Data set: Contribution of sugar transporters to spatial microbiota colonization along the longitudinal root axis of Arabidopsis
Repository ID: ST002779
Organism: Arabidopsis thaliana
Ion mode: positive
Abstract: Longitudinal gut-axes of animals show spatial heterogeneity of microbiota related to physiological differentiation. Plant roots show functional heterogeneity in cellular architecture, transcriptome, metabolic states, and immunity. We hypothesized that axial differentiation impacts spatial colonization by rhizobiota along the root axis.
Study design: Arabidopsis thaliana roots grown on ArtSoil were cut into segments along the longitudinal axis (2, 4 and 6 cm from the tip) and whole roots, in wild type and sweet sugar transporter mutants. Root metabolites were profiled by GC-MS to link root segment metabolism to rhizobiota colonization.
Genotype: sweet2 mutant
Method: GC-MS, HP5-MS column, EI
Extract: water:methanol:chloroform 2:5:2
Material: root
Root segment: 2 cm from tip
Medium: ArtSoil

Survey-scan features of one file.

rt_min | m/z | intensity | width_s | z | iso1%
7.86 | 89.0 | 2.2e3 | 2 | - | -
7.87 | 145.0 | 1.3e3 | 2 | - | -
7.88 | 66.8 | 1.8e3 | 2 | - | -
7.88 | 171.0 | 1.2e3 | 1 | - | -
7.89 | 99.0 | 2.0e3 | 2 | - | -
7.89 | 71.1 | 8.9e3 | 2 | - | -
7.89 | 98.0 | 3.1e3 | 2 | - | -
7.89 | 113.1 | 2.3e3 | 2 | - | -
7.89 | 112.1 | 2.0e3 | 2 | - | -
7.90 | 214.1 | 1.4e3 | 2 | - | -
7.92 | 121.0 | 1.4e3 | 2 | - | -
7.92 | 103.9 | 1.4e3 | 2 | - | -
7.92 | 91.0 | 6.2e3 | 2 | - | -
7.92 | 63.0 | 4.7e3 | 2 | - | -
7.92 | 88.0 | 3.5e3 | 1 | - | -
7.92 | 86.0 | 3.0e3 | 2 | - | -
7.92 | 109.0 | 2.3e3 | 2 | - | -
7.92 | 195.0 | 2.1e3 | 1 | 1 | 19
7.92 | 200.0 | 1.9e3 | 1 | - | -
7.92 | 120.0 | 1.8e3 | 1 | - | -
7.92 | 92.0 | 1.1e3 | 2 | - | -
7.92 | 203.9 | 1.0e3 | 2 | - | -
7.92 | 61.9 | 9.9e2 | 2 | - | -
7.92 | 153.9 | 9.6e2 | 2 | - | -
7.92 | 118.0 | 6.4e3 | 2 | - | -
7.92 | 116.0 | 5.3e3 | 1 | - | -
7.92 | 143.0 | 4.6e3 | 2 | - | -
7.92 | 108.0 | 4.5e3 | 2 | - | -
7.92 | 61.0 | 2.5e3 | 3 | - | -
7.92 | 198.0 | 2.3e3 | 1 | - | -
7.92 | 232.0 | 1.7e3 | 1 | - | -
7.92 | 81.0 | 1.5e3 | 2 | - | -
7.92 | 89.9 | 1.2e3 | 2 | - | -
7.93 | 125.0 | 1.1e3 | 2 | - | -
7.93 | 83.0 | 4.2e3 | 2 | - | -
7.93 | 132.0 | 7.0e3 | 2 | - | -
7.93 | 173.0 | 1.5e3 | 2 | - | -
7.94 | 145.0 | 1.7e3 | 2 | - | -
7.94 | 159.0 | 1.1e3 | 2 | - | -
7.96 | 204.9 | 1.1e3 | 1 | - | -
7.96 | 265.0 | 6.0e3 | 2 | - | -
7.96 | 248.9 | 4.0e3 | 1 | 1 | 23
7.96 | 191.0 | 3.0e3 | 2 | - | -
7.96 | 266.9 | 1.7e3 | 2 | - | -
7.96 | 250.9 | 1.6e3 | 1 | - | -
7.96 | 193.0 | 1.2e3 | 2 | - | -
7.96 | 265.9 | 2.0e3 | 2 | - | -
7.96 | 176.9 | 1.0e3 | 2 | 1 | 20
7.98 | 71.1 | 8.2e3 | 2 | - | -
7.98 | 85.1 | 5.3e3 | 2 | - | -
7.98 | 70.1 | 4.5e3 | 2 | - | -
7.98 | 99.1 | 2.2e3 | 1 | - | -
7.98 | 112.0 | 9.8e2 | 1 | - | -
7.99 | 141.1 | 1.9e3 | 2 | - | -
7.99 | 140.1 | 1.3e3 | 2 | - | -
7.99 | 129.0 | 1.1e3 | 6 | - | -
7.99 | 142.0 | 9.9e2 | 2 | - | -
7.99 | 100.0 | 4.7e3 | 2 | - | -
7.99 | 101.0 | 1.8e3 | 2 | - | -
7.99 | 246.0 | 1.2e3 | 2 | - | -
8.00 | 89.0 | 1.0e3 | 2 | - | -
8.03 | 138.9 | 2.0e3 | 2 | - | -
8.03 | 193.0 | 6.2e3 | 1 | 1 | 18
8.04 | 128.0 | 2.4e3 | 2 | - | -
8.04 | 82.0 | 1.2e3 | 2 | - | -
8.04 | 133.0 | 7.8e3 | 2 | - | -
8.05 | 105.0 | 4.2e3 | 2 | - | -
8.07 | 221.0 | 1.4e3 | 1 | 1 | 22
8.07 | 124.9 | 1.2e3 | 2 | - | -
8.08 | 98.0 | 1.8e3 | 2 | - | -
8.08 | 228.0 | 1.1e3 | 2 | - | -
8.08 | 138.9 | 1.0e3 | 2 | - | -
8.09 | 227.1 | 3.9e3 | 2 | - | -
8.09 | 217.0 | 1.2e3 | 2 | - | -
8.09 | 212.0 | 1.0e3 | 2 | - | -
8.14 | 180.0 | 5.1e3 | 1 | 1 | 10
8.14 | 322.0 | 2.0e3 | 1 | 1 | 20
8.14 | 82.0 | 1.2e3 | 2 | - | -
8.14 | 164.9 | 1.0e3 | 2 | - | -
8.15 | 379.1 | 3.0e3 | 1 | 1 | 26
8.15 | 151.9 | 1.0e3 | 1 | - | -
8.15 | 224.0 | 1.2e3 | 1 | - | -
8.16 | 285.0 | 2.4e3 | 1 | - | -
8.16 | 246.9 | 9.7e2 | 1 | - | -
8.16 | 133.0 | 8.5e3 | 2 | - | -
8.16 | 117.0 | 6.3e3 | 2 | - | -
8.16 | 250.9 | 3.7e3 | 2 | 1 | 21
8.16 | 150.0 | 3.2e3 | 2 | - | -
8.16 | 192.9 | 2.9e3 | 2 | 1 | 22
8.16 | 115.0 | 2.8e3 | 2 | - | -
8.16 | 353.0 | 2.1e3 | 1 | 1 | 38
8.16 | 176.9 | 1.7e3 | 2 | - | -
8.16 | 101.9 | 1.5e3 | 3 | - | -
8.16 | 279.0 | 1.5e3 | 1 | - | -
8.16 | 220.9 | 1.2e3 | 2 | - | -
8.16 | 151.0 | 9.9e2 | 2 | - | -
8.16 | 87.0 | 6.3e3 | 2 | - | -
8.16 | 132.0 | 5.4e3 | 2 | - | -
8.16 | 64.0 | 3.2e3 | 2 | - | -
8.16 | 155.0 | 3.0e3 | 2 | - | -
8.16 | 205.0 | 2.8e3 | 2 | - | -
8.16 | 116.0 | 1.5e3 | 3 | - | -
8.17 | 100.0 | 7.6e3 | 2 | - | -
8.17 | 186.1 | 5.9e3 | 2 | 1 | 22
8.17 | 204.1 | 3.3e3 | 2 | - | -
8.17 | 114.0 | 2.6e3 | 2 | - | -
8.17 | 100.9 | 2.3e3 | 2 | - | -
8.17 | 157.0 | 2.3e3 | 2 | - | -
8.17 | 140.9 | 1.5e3 | 2 | - | -
8.17 | 90.0 | 9.9e2 | 2 | - | -
8.18 | 135.0 | 3.7e3 | 3 | - | -
8.19 | 174.0 | 2.8e3 | 3 | - | -
8.19 | 145.0 | 9.8e2 | 4 | - | -
8.21 | 112.0 | 1.3e3 | 2 | - | -
8.21 | 181.0 | 1.0e3 | 2 | - | -
8.22 | 221.0 | 3.7e3 | 2 | 1 | 23
8.23 | 83.0 | 1.4e3 | 2 | - | -
8.23 | 141.1 | 1.1e3 | 2 | - | -
8.23 | 85.1 | 4.3e3 | 2 | - | -
8.24 | 156.9 | 1.0e3 | 1 | - | -
8.24 | 213.0 | 1.0e3 | 1 | - | -
8.24 | 144.0 | 1.3e3 | 2 | - | -
8.26 | 248.0 | 1.5e3 | 1 | - | -
8.27 | 102.0 | 1.8e3 | 2 | - | -
8.27 | 101.0 | 8.6e3 | 2 | - | -
8.27 | 88.0 | 4.2e3 | 2 | - | -
8.28 | 191.1 | 5.0e3 | 2 | 1 | 19
8.28 | 89.0 | 3.9e3 | 2 | - | -
8.28 | 115.0 | 3.6e3 | 2 | - | -
8.28 | 145.0 | 2.8e3 | 2 | - | -
8.28 | 95.0 | 2.7e3 | 2 | - | -
8.28 | 66.9 | 2.5e3 | 11 | - | -
8.28 | 235.1 | 1.2e3 | 2 | 1 | 26
8.28 | 119.9 | 1.1e3 | 2 | - | -
8.28 | 100.0 | 6.1e3 | 2 | - | -
8.28 | 205.0 | 2.3e3 | 1 | - | -
8.28 | 68.1 | 1.1e3 | 2 | - | -
8.29 | 265.0 | 1.1e3 | 2 | - | -
8.29 | 155.0 | 1.1e3 | 2 | - | -
8.31 | 67.0 | 1.3e3 | 1 | - | -
8.32 | 98.0 | 1.3e3 | 5 | - | -
8.32 | 193.0 | 3.2e3 | 2 | - | -
8.32 | 89.4 | 3.2e3 | 1 | - | -
8.32 | 228.0 | 2.2e3 | 1 | - | -
8.32 | 120.9 | 1.4e3 | 2 | - | -
8.33 | 336.0 | 6.4e3 | 1 | 1 | 18
8.33 | 241.0 | 3.5e3 | 1 | - | -
8.33 | 227.0 | 1.6e3 | 2 | - | -
8.33 | 242.0 | 2.0e3 | 1 | - | -
8.33 | 211.0 | 1.8e3 | 2 | 1 | 22
8.33 | 224.9 | 1.0e3 | 1 | - | -
8.34 | 85.1 | 3.9e3 | 6 | - | -
8.34 | 84.0 | 1.7e3 | 3 | - | -
8.35 | 113.0 | 2.2e3 | 2 | - | -
8.36 | 144.0 | 1.7e3 | 2 | - | -
8.37 | 217.0 | 2.4e3 | 1 | 1 | 20
8.39 | 125.0 | 1.2e3 | 2 | - | -
8.39 | 140.1 | 1.0e3 | 2 | - | -
8.39 | 326.9 | 1.5e3 | 1 | - | -
8.39 | 415.0 | 1.2e3 | 1 | 1 | 34
8.40 | 114.0 | 1.5e3 | 2 | - | -
8.42 | 102.0 | 1.4e3 | 2 | - | -
8.42 | 160.0 | 1.2e3 | 2 | - | -
8.42 | 80.0 | 7.9e3 | 2 | - | -
8.42 | 115.0 | 7.0e3 | 2 | - | -
8.42 | 119.0 | 6.1e3 | 2 | 1 | 15
8.42 | 105.0 | 5.9e3 | 2 | - | -
8.42 | 64.0 | 4.6e3 | 2 | - | -
8.42 | 128.0 | 4.2e3 | 2 | - | -
8.42 | 145.0 | 3.0e3 | 2 | - | -
8.42 | 104.0 | 1.5e3 | 2 | - | -
8.42 | 159.0 | 3.5e3 | 2 | - | -
8.44 | 113.1 | 3.6e3 | 2 | - | -
8.44 | 100.0 | 2.2e3 | 3 | - | -
8.44 | 116.0 | 4.2e3 | 3 | - | -
8.45 | 140.0 | 1.2e3 | 2 | - | -
8.45 | 99.1 | 3.8e3 | 2 | - | -
8.45 | 141.1 | 2.7e3 | 2 | - | -
8.45 | 83.0 | 1.7e3 | 2 | - | -
8.45 | 155.1 | 1.6e3 | 2 | - | -
8.45 | 84.1 | 3.2e3 | 2 | - | -
8.46 | 145.0 | 3.1e3 | 2 | - | -
8.46 | 67.0 | 2.7e3 | 2 | - | -
8.46 | 183.0 | 1.3e3 | 1 | - | -
8.46 | 173.0 | 1.3e3 | 2 | - | -
8.46 | 109.0 | 1.2e3 | 2 | - | -
8.46 | 112.0 | 9.7e2 | 3 | - | -
8.46 | 129.0 | 6.6e3 | 2 | - | -
8.46 | 157.0 | 1.8e3 | 2 | - | -
8.46 | 146.1 | 2.5e3 | 1 | - | -
8.48 | 135.9 | 1.3e3 | 2 | - | -
8.48 | 314.0 | 1.3e3 | 2 | - | -
8.48 | 406.1 | 1.3e3 | 1 | - | -
8.49 | 70.0 | 3.8e3 | 2 | - | -
8.49 | 98.1 | 3.5e3 | 2 | - | -
8.49 | 125.1 | 2.6e3 | 1 | - | -
8.50 | 171.0 | 4.3e3 | 2 | 1 | 20
8.50 | 211.0 | 2.1e3 | 2 | 1 | 19
8.50 | 205.0 | 1.4e3 | 2 | - | -
8.51 | 82.0 | 1.2e3 | 2 | - | -
